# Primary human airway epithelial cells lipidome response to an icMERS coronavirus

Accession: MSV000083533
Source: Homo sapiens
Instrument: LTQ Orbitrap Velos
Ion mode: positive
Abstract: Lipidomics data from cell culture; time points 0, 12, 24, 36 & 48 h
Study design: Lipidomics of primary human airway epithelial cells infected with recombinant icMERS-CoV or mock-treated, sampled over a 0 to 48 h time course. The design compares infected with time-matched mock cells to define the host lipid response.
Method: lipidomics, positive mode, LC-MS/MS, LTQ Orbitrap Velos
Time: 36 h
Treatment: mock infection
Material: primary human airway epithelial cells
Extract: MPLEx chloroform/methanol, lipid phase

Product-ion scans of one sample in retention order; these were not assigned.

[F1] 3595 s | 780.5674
m/z 639.7288; 100 / 600.7196; 89 / 390.2583; 58 / 392.3981; 56 / 389.3783; 43 / 391.3220; 40 / 393.3577; 33 / 762.8164; 31 / 721.6162; 31 / 417.4232; 28 / 388.4115; 26 / 618.7610; 25 / 419.4288; 15 / 416.3871; 14.

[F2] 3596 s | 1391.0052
m/z 727.4562; 100 / 728.5135; 85 / 725.3282; 16 / 903.0760; 13 / 396.8461; 11 / 267.2223; 10 / 1372.5033; 9 / 578.9469; 8 / 1373.2646; 8 / 1338.4877; 8 / 425.4470; 8 / 1286.0153; 7 / 1031.7659; 7 / 1183.4550; 7.

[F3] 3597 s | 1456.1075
m/z 728.6514; 100 / 390.3699; 22 / 587.7162; 16 / 976.9060; 15 / 365.3558; 11 / 339.3691; 10 / 710.7236; 10 / 728.0226; 9 / 951.0032; 8 / 364.2855; 8 / 754.7193; 3 / 729.6343; 2.

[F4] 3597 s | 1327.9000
m/z 664.5559; 100 / 665.4823; 37 / 663.5791; 30 / 608.4703; 22 / 551.4137; 21 / 496.3889; 17 / 552.4735; 15 / 607.6611; 15 / 495.3435; 15 / 609.4636; 10 / 553.4257; 8 / 744.6055; 7 / 497.3014; 7 / 439.2659; 6.

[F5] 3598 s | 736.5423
m/z 184.0735; 100 / 292.3002; 75 / 185.0771; 23 / 186.0776; 8 / 495.2623; 8 / 124.9999; 4 / 95.0858; 3 / 327.0660; 2.

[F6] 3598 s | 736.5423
m/z 663.5240; 100 / 292.3048; 59 / 184.0696; 48 / 185.1333; 11 / 590.7419; 7 / 664.5762; 6 / 293.3226; 5 / 186.1819; 5 / 446.3377; 4 / 612.6633; 3 / 607.5650; 3 / 582.7081; 3 / 676.6235; 3 / 452.5319; 3.

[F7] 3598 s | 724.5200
m/z 681.6176; 100 / 665.5555; 34 / 364.3190; 19 / 663.5964; 12 / 706.7374; 8 / 664.6648; 7 / 361.4007; 6 / 386.3507; 6 / 184.0801; 6 / 561.6512; 5 / 682.5090; 4 / 441.3654; 4 / 583.6183; 4 / 459.4456; 4.

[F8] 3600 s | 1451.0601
m/z 607.7218; 100 / 580.7845; 93 / 747.9854; 61 / 946.1370; 60 / 606.7399; 59 / 339.3283; 53 / 605.7938; 50 / 729.7069; 50 / 703.6952; 49 / 582.8718; 43 / 308.2575; 42 / 1018.0090; 40 / 564.7128; 38 / 745.9683; 37.

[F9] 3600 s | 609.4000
m/z 497.2725; 100 / 496.2704; 49 / 553.3353; 36 / 441.2096; 18 / 440.2059; 16 / 552.3344; 6 / 495.2697; 5 / 609.3967; 4 / 439.1962; 3 / 296.3304; 3 / 300.2920; 3 / 327.0632; 2 / 607.3788; 2.

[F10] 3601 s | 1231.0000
m/z 1089.0233; 100 / 278.3307; 46 / 1017.8368; 36 / 922.4221; 29 / 1178.1056; 28 / 484.3623; 28 / 453.4166; 25 / 734.8018; 25 / 481.5690; 23 / 844.8024; 23 / 1212.9631; 22 / 944.1235; 21 / 816.2684; 20 / 617.5911; 20.

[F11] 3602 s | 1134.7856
m/z 648.7598; 100 / 647.7910; 68 / 629.7409; 55 / 972.8267; 46 / 630.8312; 44 / 628.7588; 39 / 646.8035; 24 / 811.0012; 21 / 618.6943; 18 / 632.9414; 12 / 850.6268; 11 / 809.9161; 11 / 971.6001; 9 / 631.7429; 8.

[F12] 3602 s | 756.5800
m/z 366.3086; 100 / 367.3117; 66 / 184.0735; 65 / 365.3053; 54 / 391.2803; 17 / 390.2761; 10 / 392.2831; 8 / 293.3004; 3 / 292.3002; 3 / 495.2348; 3 / 551.3074; 2 / 327.0805; 2 / 109.1024; 2 / 383.1338; 2.

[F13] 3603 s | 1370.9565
m/z 786.7341; 100 / 1086.7188; 51 / 542.4418; 42 / 1073.4764; 42 / 1326.4772; 37 / 749.2094; 36 / 1045.1562; 36 / 732.2131; 35 / 1235.1700; 35 / 1011.0050; 34 / 896.4410; 33 / 1281.7137; 32 / 1194.4374; 30 / 517.9131; 28.

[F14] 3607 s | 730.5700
m/z 391.3089; 100 / 589.6348; 85 / 365.2874; 78 / 390.3067; 71 / 392.2976; 60 / 366.2929; 55 / 364.2654; 55 / 712.6165; 48 / 340.3003; 20 / 711.6624; 16 / 393.2998; 14 / 367.2957; 13 / 339.2832; 13 / 341.3141; 10.

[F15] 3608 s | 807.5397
m/z 748.6830; 100 / 627.6779; 33 / 666.7628; 26 / 246.0898; 12 / 664.5620; 10 / 506.3039; 7 / 789.7595; 7 / 663.7479; 7 / 620.6368; 6 / 419.3523; 5 / 774.5630; 5 / 757.8134; 5 / 621.7095; 5 / 751.5215; 4.

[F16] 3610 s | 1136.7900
m/z 1119.0590; 100 / 534.4657; 31 / 649.6290; 30 / 808.8755; 25 / 496.3629; 23 / 421.4214; 22 / 506.2064; 20 / 1077.0715; 20 / 847.4675; 19 / 852.7130; 19 / 768.3689; 19 / 865.7606; 16 / 531.1804; 15 / 509.9813; 13.

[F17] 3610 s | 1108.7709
m/z 1091.0530; 100 / 767.6318; 69 / 506.3155; 65 / 622.7722; 60 / 605.0113; 48 / 603.8029; 47 / 397.4064; 40 / 783.1157; 40 / 482.9717; 33 / 587.0876; 32 / 505.2092; 26 / 462.6685; 25 / 385.9196; 24 / 955.5415; 22.

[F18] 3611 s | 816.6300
m/z 184.1101; 100 / 631.6625; 99 / 185.0645; 19 / 186.0652; 4 / 798.9302; 3 / 632.5382; 3.

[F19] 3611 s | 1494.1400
m/z 184.0734; 100 / 605.5449; 22 / 606.5555; 19 / 1269.5021; 16 / 607.5566; 13 / 551.3102; 10 / 1300.5636; 10 / 830.3716; 10 / 1269.8113; 9 / 440.1802; 9 / 1150.9937; 8 / 1263.0605; 8 / 1345.2175; 8 / 1414.1700; 8.

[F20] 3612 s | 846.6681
m/z 661.6927; 100 / 788.7245; 37 / 184.0970; 19 / 660.7840; 11 / 705.7877; 9 / 659.7156; 9 / 828.8007; 8 / 787.8019; 6 / 786.6635; 6 / 663.5998; 6 / 662.4844; 5 / 291.1237; 4 / 718.2028; 3 / 331.9515; 3.

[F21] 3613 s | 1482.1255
m/z 754.7401; 100 / 728.7136; 54 / 390.3136; 32 / 976.9938; 26 / 613.6758; 12 / 365.3684; 12 / 1002.9265; 10 / 364.3508; 8 / 762.7535; 7 / 734.7230; 5 / 587.6520; 5 / 753.2869; 5 / 392.3712; 5 / 976.0979; 4.

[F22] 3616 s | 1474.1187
m/z 605.6382; 100 / 746.6448; 51 / 728.6140; 41 / 390.3582; 8 / 995.0785; 7 / 968.8990; 5 / 364.3137; 5 / 772.8173; 3 / 365.3462; 2 / 729.6328; 2.

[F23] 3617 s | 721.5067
m/z 184.0734; 100 / 185.0768; 18 / 495.2438; 11 / 607.3804; 8 / 186.0791; 7 / 605.5394; 7 / 551.3066; 6 / 663.4560; 6 / 515.8994; 6 / 585.5535; 6 / 485.8231; 6 / 362.7629; 6 / 608.4142; 5 / 106.8992; 5.

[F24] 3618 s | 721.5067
m/z 184.0327; 100 / 663.6105; 78 / 581.6629; 22 / 185.1168; 16 / 579.8958; 11 / 580.7194; 10 / 705.7190; 9 / 607.5076; 6 / 662.8888; 6 / 665.4724; 5 / 423.4120; 5 / 582.4410; 5 / 267.2443; 5 / 704.6636; 4.

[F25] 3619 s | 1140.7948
m/z 654.8000; 100 / 538.3484; 44 / 1123.3114; 32 / 536.2485; 30 / 605.5521; 27 / 607.5079; 25 / 979.0573; 17 / 416.1922; 15 / 504.1960; 15 / 780.9353; 14 / 1041.8895; 12 / 934.9744; 12 / 922.1519; 12 / 526.6865; 12.

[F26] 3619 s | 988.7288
m/z 970.8636; 100 / 646.7125; 24 / 808.8230; 16 / 970.2439; 10 / 826.7094; 6 / 664.7152; 4 / 628.7083; 4 / 426.3293; 3 / 384.2154; 3 / 385.2047; 2 / 258.9997; 2 / 258.1642; 2 / 971.9426; 2 / 428.1767; 2.

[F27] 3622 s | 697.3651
m/z 323.3550; 100 / 680.4328; 65 / 340.0114; 28 / 679.7877; 28 / 305.3192; 17 / 678.7355; 5 / 322.7280; 4 / 678.0162; 3.

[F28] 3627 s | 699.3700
m/z 682.3456; 100 / 323.3332; 47 / 325.3882; 26 / 342.1451; 8 / 568.7421; 7 / 680.9680; 6 / 340.0256; 6 / 680.1094; 4 / 341.0681; 4 / 683.2733; 3 / 326.0309; 2.

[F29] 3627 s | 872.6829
m/z 184.0734; 100 / 309.2798; 19 / 687.6272; 10 / 400.8958; 5 / 846.4155; 5 / 368.7830; 4 / 684.0880; 4 / 407.7432; 4 / 578.7004; 4 / 229.7749; 4 / 115.0104; 4 / 538.6615; 4 / 691.0430; 3 / 617.3082; 3.

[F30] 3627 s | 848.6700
m/z 183.9817; 100 / 789.6364; 48 / 790.7236; 47 / 830.8401; 41 / 663.7328; 30 / 665.5723; 17 / 262.1700; 16 / 831.6259; 15 / 788.7131; 15 / 707.6400; 14 / 605.6425; 9 / 686.8304; 8 / 510.4815; 8 / 662.6904; 8.

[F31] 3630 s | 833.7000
m/z 184.0351; 100 / 185.0497; 27 / 815.7607; 13 / 774.6985; 10 / 186.0785; 8 / 648.7535; 2.

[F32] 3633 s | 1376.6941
m/z 791.7812; 100 / 810.9572; 47 / 932.9485; 45 / 1006.6700; 36 / 838.7631; 36 / 582.4517; 35 / 1358.3611; 35 / 1120.3367; 33 / 1149.2252; 29 / 941.0594; 29 / 536.2591; 25 / 393.3492; 23 / 798.6155; 22 / 1125.7311; 22.

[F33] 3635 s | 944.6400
m/z 356.1052; 100 / 357.1081; 88 / 358.1106; 27 / 258.1278; 13 / 259.1314; 10 / 260.1345; 2.

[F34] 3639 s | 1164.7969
m/z 678.9246; 100 / 562.3979; 61 / 1146.9138; 48 / 1002.9242; 32 / 494.3072; 27 / 661.0490; 27 / 676.7102; 25 / 544.5488; 22 / 498.3597; 22 / 588.4954; 22 / 1016.9006; 21 / 1004.2371; 19 / 499.9758; 19 / 789.5870; 19.

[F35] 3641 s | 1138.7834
m/z 1121.1145; 100 / 578.3010; 92 / 562.4595; 61 / 552.3696; 55 / 1023.8221; 51 / 634.6772; 49 / 484.3627; 47 / 526.3533; 33 / 536.4323; 33 / 1088.3778; 30 / 1063.4670; 30 / 510.4984; 27 / 977.4845; 27 / 617.1306; 25.

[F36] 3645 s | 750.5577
m/z 609.5833; 100 / 707.5844; 85 / 390.3824; 37 / 607.5349; 34 / 184.0128; 16 / 361.2919; 12 / 732.7870; 11 / 608.1678; 10 / 626.6221; 8 / 663.5371; 7 / 627.5924; 7 / 412.3783; 6 / 606.7223; 5 / 364.1225; 5.

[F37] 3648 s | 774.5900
m/z 633.6832; 100 / 184.0824; 42 / 632.7117; 13 / 631.6941; 8 / 185.0771; 6 / 756.7471; 3.

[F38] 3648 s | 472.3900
m/z 472.4554; 100 / 471.4693; 89.

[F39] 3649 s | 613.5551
m/z 557.5374; 100 / 595.6650; 96 / 279.3136; 63 / 501.5469; 10 / 277.2763; 9 / 357.2110; 9 / 305.3098; 8 / 577.6797; 8 / 594.8720; 7 / 358.1385; 7 / 356.2039; 7 / 315.3374; 7 / 596.4299; 6 / 539.6837; 5.

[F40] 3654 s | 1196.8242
m/z 1179.0815; 100 / 692.8475; 51 / 593.6879; 51 / 786.6348; 51 / 1035.0065; 48 / 534.4215; 48 / 1049.8625; 43 / 1120.9581; 41 / 954.7975; 35 / 592.3161; 32 / 1137.6508; 29 / 843.9487; 27 / 1154.0054; 24 / 730.3964; 24.

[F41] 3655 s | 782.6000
m/z 184.0735; 100 / 392.3237; 96 / 393.3276; 65 / 391.3198; 48 / 599.5011; 25 / 146.9821; 22 / 723.4896; 18 / 577.5177; 11 / 390.2774; 7 / 95.0854; 4 / 764.5813; 4 / 293.3044; 3 / 121.1018; 3 / 185.0765; 3.

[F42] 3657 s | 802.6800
m/z 759.6522; 100 / 640.7263; 94 / 184.1307; 53 / 661.8014; 33 / 784.7849; 12 / 185.1906; 11 / 412.3383; 10 / 186.1003; 8 / 679.7246; 6 / 617.7043; 4 / 511.4427; 3 / 743.7451; 3 / 659.7086; 2 / 760.5629; 2.

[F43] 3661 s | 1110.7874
m/z 506.4467; 100 / 1093.1056; 38 / 534.2895; 33 / 498.2541; 24 / 508.2938; 21 / 628.6981; 20 / 532.3705; 17 / 523.3373; 16 / 484.3904; 15 / 928.6301; 15 / 527.6095; 14 / 500.4209; 13 / 360.2846; 13 / 480.2336; 12.

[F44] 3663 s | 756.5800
m/z 392.3241; 100 / 393.3273; 73 / 391.3208; 47 / 184.0734; 37 / 365.2664; 14 / 364.2625; 13 / 615.5723; 9 / 366.3061; 7 / 366.2664; 7 / 363.2921; 6 / 95.0857; 4 / 367.3144; 4 / 738.5723; 4 / 266.2845; 3.

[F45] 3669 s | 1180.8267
m/z 694.7208; 100 / 594.3676; 85 / 1019.1196; 70 / 856.9767; 34 / 1163.2283; 29 / 620.3965; 26 / 461.4016; 23 / 574.4301; 22 / 596.4968; 21 / 482.4088; 21 / 601.5911; 18 / 577.4873; 16 / 498.3651; 15 / 571.6906; 15.

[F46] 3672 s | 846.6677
m/z 661.7015; 100 / 788.7655; 41 / 787.9523; 10 / 660.7542; 10 / 659.6748; 7 / 828.8313; 6 / 786.8590; 4 / 662.6304; 4 / 603.5808; 3 / 564.4929; 3 / 666.8051; 2.

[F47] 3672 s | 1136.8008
m/z 650.7430; 100 / 534.1870; 37 / 974.9391; 35 / 630.7761; 34 / 661.8833; 27 / 575.5363; 25 / 1118.9154; 25 / 531.3129; 22 / 564.7955; 20 / 576.3281; 19 / 1070.7993; 17 / 707.0946; 15 / 777.6959; 13 / 774.8755; 12.

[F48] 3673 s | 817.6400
m/z 184.0735; 100 / 185.0772; 29 / 186.0778; 19 / 125.0000; 6.

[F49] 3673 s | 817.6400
m/z 632.6440; 100 / 184.0312; 83 / 185.0728; 34 / 186.0844; 15 / 631.7711; 7 / 186.9791; 2.

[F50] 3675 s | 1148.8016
m/z 522.4624; 100 / 643.5760; 81 / 661.6881; 73 / 660.8290; 49 / 546.4614; 22 / 786.6947; 22 / 644.2771; 20 / 988.2010; 19 / 564.5184; 16 / 561.3397; 14 / 336.2186; 14 / 893.2998; 13 / 523.7527; 13 / 1102.7524; 13.

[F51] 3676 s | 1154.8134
m/z 992.7690; 100 / 830.8350; 83 / 568.3167; 82 / 594.5264; 64 / 567.2565; 61 / 1137.1857; 57 / 667.8528; 50 / 668.9700; 49 / 552.4080; 47 / 282.2857; 30 / 842.6904; 30 / 788.7303; 30 / 507.3850; 30 / 974.9240; 24.

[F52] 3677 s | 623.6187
m/z 623.6103; 100 / 300.2892; 22 / 301.2937; 18 / 282.2789; 17 / 264.2682; 16 / 265.2709; 14 / 283.2822; 14 / 605.6048; 11 / 341.3614; 7 / 266.2544; 5 / 511.2688; 4 / 95.0852; 4 / 431.3533; 3 / 233.0092; 3.

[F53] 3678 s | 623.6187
m/z 565.6161; 100 / 605.6778; 43 / 300.3604; 20 / 567.3586; 19 / 604.8523; 12 / 606.6812; 10 / 283.3387; 10 / 265.2663; 9 / 341.3406; 8 / 282.2166; 8 / 264.2372; 8 / 340.3821; 8 / 566.6377; 6 / 266.1859; 4.

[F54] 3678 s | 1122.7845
m/z 617.6869; 100 / 636.8125; 77 / 635.7780; 64 / 618.7548; 60 / 518.3663; 58 / 535.4843; 57 / 536.4863; 49 / 1104.9340; 45 / 520.2764; 42 / 961.0023; 40 / 634.7854; 37 / 562.3180; 36 / 1090.8013; 32 / 506.6779; 30.

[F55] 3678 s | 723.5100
m/z 664.5508; 100 / 706.5299; 76 / 184.0129; 75 / 705.7588; 66 / 663.5500; 35 / 599.6869; 30 / 704.8854; 24 / 185.0675; 23 / 598.8074; 19 / 186.0509; 18 / 667.6560; 12 / 582.7552; 8 / 349.4205; 8 / 665.4938; 8.

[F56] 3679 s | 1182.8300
m/z 1164.9814; 100 / 580.4102; 78 / 858.9115; 27 / 1021.1403; 26 / 604.5382; 21 / 1002.8376; 18 / 813.7241; 18 / 665.4988; 17 / 570.4745; 14 / 801.7903; 12 / 978.2345; 12 / 857.9912; 12 / 595.4317; 12 / 421.6826; 11.

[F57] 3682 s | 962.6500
m/z 356.1653; 100 / 357.1233; 68 / 258.1263; 14 / 358.1307; 14 / 259.1201; 10.

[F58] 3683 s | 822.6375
m/z 184.0430; 100 / 681.6938; 78 / 763.6465; 38 / 556.4155; 18 / 642.7220; 9 / 762.6998; 5 / 506.4615; 5 / 779.6627; 5 / 804.5908; 4 / 639.6172; 4 / 660.7168; 3.

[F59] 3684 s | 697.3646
m/z 680.2120; 100 / 323.3381; 94 / 678.7239; 48 / 339.9970; 25 / 305.3624; 12 / 566.7402; 10 / 660.7874; 4 / 681.0281; 3 / 641.5344; 3.

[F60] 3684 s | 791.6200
m/z 184.0736; 100 / 185.0773; 33 / 186.0780; 23 / 187.0816; 2 / 124.9998; 2.

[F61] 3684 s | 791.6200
m/z 183.9977; 100 / 606.6083; 62 / 185.0041; 43 / 186.0186; 37 / 605.6629; 5 / 187.0457; 5 / 748.7352; 3 / 629.6527; 2.

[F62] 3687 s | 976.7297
m/z 958.8063; 100 / 634.6750; 20 / 796.8378; 15 / 372.1620; 5 / 390.2148; 4 / 633.7638; 4 / 814.6770; 4 / 959.7296; 4 / 371.1826; 3 / 416.4230; 3 / 350.1657; 3 / 338.2240; 2 / 370.3139; 2 / 652.9142; 2.

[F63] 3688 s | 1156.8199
m/z 787.7360; 100 / 995.0648; 78 / 995.9364; 46 / 670.0856; 26 / 569.5919; 26 / 788.7391; 25 / 552.3455; 24 / 786.9336; 24 / 554.5188; 23 / 1079.0780; 21 / 567.3965; 20 / 1139.3588; 18 / 652.6658; 17 / 815.7749; 16.

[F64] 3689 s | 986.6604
m/z 356.1450; 100 / 258.1444; 16 / 357.1300; 10 / 661.7571; 3 / 643.7234; 2.

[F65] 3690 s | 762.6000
m/z 184.0584; 100 / 621.6761; 19 / 184.9795; 12 / 577.6303; 5 / 292.3067; 5 / 186.0386; 3 / 620.6902; 2.

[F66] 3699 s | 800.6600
m/z 659.6981; 100 / 184.0822; 34 / 658.6843; 12 / 782.8376; 7 / 657.7599; 6 / 185.0916; 4.

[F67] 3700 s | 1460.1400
m/z 730.6394; 100 / 392.3471; 18 / 981.0072; 16 / 589.7268; 14 / 364.3034; 12 / 953.0198; 10 / 367.4356; 7 / 712.7096; 6 / 731.6683; 4 / 756.8318; 3.

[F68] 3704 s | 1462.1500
m/z 731.6658; 100 / 730.6237; 67 / 732.7791; 63 / 392.3066; 26 / 590.6384; 24 / 983.0502; 22 / 982.0977; 15 / 954.0040; 14 / 364.3594; 14 / 393.3919; 13 / 589.7034; 13 / 981.1932; 12 / 955.0530; 10 / 367.4490; 9.

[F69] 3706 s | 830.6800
m/z 184.0884; 100 / 812.8002; 52 / 645.6949; 17 / 668.7354; 12 / 185.0641; 11 / 772.8116; 5 / 771.5935; 3 / 632.7621; 3 / 650.7780; 2.

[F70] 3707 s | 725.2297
m/z 706.7476; 100 / 707.7002; 65 / 681.6603; 40 / 364.3448; 40 / 666.6794; 34 / 682.6256; 28 / 608.8585; 20 / 669.6259; 18 / 708.6677; 18 / 390.4052; 16 / 627.6377; 15 / 365.3725; 14 / 600.7538; 13 / 601.7141; 13.

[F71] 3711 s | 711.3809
m/z 337.2920; 100 / 694.1464; 89 / 339.9911; 27 / 319.3250; 15 / 692.7026; 14 / 612.7057; 10 / 342.4066; 6 / 370.4539; 6 / 590.7467; 6 / 292.3127; 5 / 665.5840; 4 / 580.7527; 3 / 613.6868; 3 / 441.3369; 3.

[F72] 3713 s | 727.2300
m/z 364.2974; 100 / 390.3329; 41 / 365.3603; 27 / 708.7040; 27 / 363.3340; 24 / 391.4392; 17 / 683.7156; 17 / 596.8873; 16 / 709.7609; 14 / 337.3257; 10 / 684.7097; 8 / 388.3720; 8 / 392.3189; 5 / 595.7976; 4.

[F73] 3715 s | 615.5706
m/z 597.6385; 100 / 305.2665; 46 / 333.3154; 11 / 579.5861; 9 / 287.2657; 8 / 596.7226; 8 / 293.2751; 7 / 598.6560; 6 / 264.2082; 6 / 265.3149; 5 / 263.2950; 4 / 585.7387; 3 / 262.2607; 3 / 557.6108; 3.

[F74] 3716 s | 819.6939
m/z 184.0411; 100 / 634.6882; 26 / 801.7885; 12 / 700.7787; 9 / 760.6844; 9 / 184.9564; 5 / 633.6755; 3.

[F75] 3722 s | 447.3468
m/z 289.1130; 100 / 141.0605; 59 / 307.1664; 29 / 85.1107; 16 / 99.1174; 14 / 429.4239; 6 / 431.3102; 5 / 148.9883; 5 / 287.8279; 4.

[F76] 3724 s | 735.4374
m/z 379.4142; 100 / 184.0802; 78 / 718.3501; 51 / 361.4185; 33 / 593.7032; 19 / 322.0850; 19 / 594.7859; 8 / 716.7571; 8 / 394.3840; 8 / 393.3643; 6 / 637.7859; 6 / 185.1077; 6 / 395.3649; 5 / 396.4641; 4.

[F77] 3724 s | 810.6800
m/z 184.0735; 100 / 627.5305; 28 / 146.9819; 28 / 751.5165; 17 / 605.5503; 12 / 264.2690; 5 / 751.6414; 2.

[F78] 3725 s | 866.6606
m/z 183.9821; 100 / 807.7363; 11 / 849.0377; 6 / 681.6627; 5 / 659.7404; 4 / 779.5800; 3 / 808.6327; 2 / 207.9841; 2.

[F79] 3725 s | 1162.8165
m/z 676.8293; 100 / 658.7853; 80 / 675.7329; 73 / 657.7670; 61 / 656.8431; 42 / 674.7848; 41 / 576.3866; 31 / 1000.9683; 28 / 1000.2754; 24 / 646.8787; 14 / 838.8557; 13 / 660.8250; 9 / 645.7722; 8 / 560.2210; 8.

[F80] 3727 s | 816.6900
m/z 184.0735; 100 / 185.0772; 24 / 186.0779; 12 / 125.0000; 3.

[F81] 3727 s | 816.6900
m/z 184.0778; 100 / 185.0571; 30 / 798.7847; 21 / 631.6294; 17 / 186.1099; 17 / 654.8191; 4.

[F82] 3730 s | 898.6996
m/z 184.0734; 100 / 294.0898; 30 / 364.1672; 15 / 308.1039; 13 / 310.1213; 13 / 197.1200; 12 / 212.1445; 12 / 196.1116; 11 / 523.5927; 6 / 640.9129; 6 / 182.0990; 6 / 492.9508; 6 / 132.9912; 6 / 427.9388; 6.

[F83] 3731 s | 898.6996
m/z 713.7391; 100 / 840.8599; 53 / 880.7800; 44 / 589.6595; 16 / 881.9041; 13 / 310.1272; 12 / 839.7994; 11 / 294.1205; 11 / 364.1679; 9 / 560.5955; 9 / 308.1755; 6 / 532.6181; 5 / 863.0453; 5 / 838.8507; 5.

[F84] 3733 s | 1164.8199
m/z 554.2258; 100 / 1146.9736; 94 / 578.4248; 91 / 676.7207; 89 / 1155.8004; 79 / 1001.7897; 74 / 678.8895; 68 / 588.3641; 58 / 385.2976; 54 / 1002.7878; 53 / 1070.7307; 52 / 604.3315; 52 / 757.7451; 51 / 562.2714; 50.

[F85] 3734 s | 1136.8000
m/z 650.7496; 100 / 649.7460; 79 / 632.8422; 74 / 631.8229; 70 / 648.7235; 39 / 630.7014; 39 / 974.9325; 37 / 1118.9301; 25 / 812.8756; 24 / 532.2164; 18 / 619.7985; 14 / 533.1464; 11 / 811.9198; 10 / 550.3826; 9.

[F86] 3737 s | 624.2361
m/z 225.0430; 100 / 221.0844; 82 / 149.0450; 69 / 239.0951; 60 / 226.0431; 43 / 222.0851; 36 / 299.0619; 32 / 300.0621; 30 / 240.0954; 28 / 167.0556; 22 / 281.0514; 15 / 150.0439; 13 / 282.0507; 10 / 296.1043; 8.

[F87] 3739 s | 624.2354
m/z 221.0844; 100 / 225.0430; 97 / 239.0950; 82 / 149.0449; 55 / 299.0617; 48 / 295.1031; 47 / 167.0555; 23 / 281.0511; 23 / 369.1224; 16 / 355.0697; 12 / 313.1135; 8 / 359.0285; 6 / 227.0219; 4 / 209.0124; 3.

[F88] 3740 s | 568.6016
m/z 300.3111; 100 / 550.6682; 30 / 268.2611; 16 / 267.2575; 14 / 301.3117; 13 / 296.3593; 12 / 508.6073; 5 / 551.6075; 5 / 522.6168; 4 / 282.3273; 3 / 328.3777; 3 / 549.6743; 3 / 269.1856; 3 / 272.2880; 3.

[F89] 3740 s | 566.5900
m/z 267.2575; 100 / 548.6479; 25 / 310.3369; 19 / 300.3534; 15 / 281.3145; 8 / 282.2991; 8 / 309.3639; 8 / 549.6526; 6 / 268.2546; 4 / 328.3855; 4 / 537.7209; 3 / 295.2974; 3 / 327.3860; 3 / 284.3176; 2.

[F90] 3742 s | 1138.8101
m/z 1121.0018; 100 / 536.2959; 88 / 552.3724; 79 / 556.5886; 77 / 578.4144; 57 / 650.7589; 49 / 482.3067; 48 / 562.5608; 46 / 976.7578; 43 / 1067.5525; 38 / 534.6993; 37 / 1081.0515; 36 / 856.7434; 34 / 522.4528; 30.

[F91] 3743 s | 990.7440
m/z 972.9766; 100 / 258.2007; 66 / 385.2247; 32 / 406.2714; 32 / 384.3006; 29 / 386.3401; 26 / 666.8237; 23 / 364.0788; 23 / 973.7355; 22 / 724.1202; 20 / 360.2549; 20 / 380.4578; 20 / 376.2297; 19 / 356.1851; 19.
